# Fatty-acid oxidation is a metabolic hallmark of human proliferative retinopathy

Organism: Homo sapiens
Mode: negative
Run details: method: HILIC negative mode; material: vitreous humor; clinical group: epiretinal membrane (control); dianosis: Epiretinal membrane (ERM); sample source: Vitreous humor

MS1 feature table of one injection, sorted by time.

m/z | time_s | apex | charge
213.075 | 162 | 3.7e5 | -
85.164 | 162 | 2.5e5 | -
263.107 | 162 | 1.8e5 | -
167.454 | 162 | 1.6e5 | -
130.087 | 162 | 1.1e6 | -
212.086 | 162 | 5.2e5 | -
356.175 | 162 | 5.2e5 | 1
542.370 | 162 | 2.7e5 | -
310.133 | 162 | 1.9e5 | -
556.388 | 162 | 2.4e5 | -
141.012 | 162 | 8.5e5 | -
420.265 | 162 | 1.8e5 | -
238.067 | 163 | 3.7e5 | -
99.006 | 163 | 1.6e6 | -
481.318 | 163 | 2.1e5 | -
201.049 | 163 | 5.3e5 | -
156.064 | 163 | 5.1e5 | -
197.037 | 163 | 2.9e5 | -
402.074 | 163 | 2.2e5 | -
337.136 | 164 | 2.7e5 | -
100.497 | 164 | 2.3e5 | -
497.313 | 164 | 2.2e5 | -
419.139 | 164 | 1.9e5 | -
280.078 | 164 | 1.4e6 | 1
320.071 | 164 | 2.7e5 | -
499.328 | 164 | 3.2e5 | -
112.986 | 164 | 2.6e5 | -
509.331 | 164 | 1.7e5 | -
100.934 | 165 | 9.1e5 | -
444.085 | 165 | 6.1e5 | -
463.307 | 165 | 2.8e5 | -
406.250 | 165 | 2.5e5 | -
354.216 | 165 | 1.1e6 | 1
362.081 | 165 | 8.5e5 | 1
176.984 | 165 | 5.5e5 | -
464.270 | 165 | 1.9e5 | -
414.255 | 165 | 3.2e5 | -
526.346 | 165 | 2.7e5 | -
434.300 | 165 | 2.6e5 | -
289.073 | 165 | 1.9e5 | -
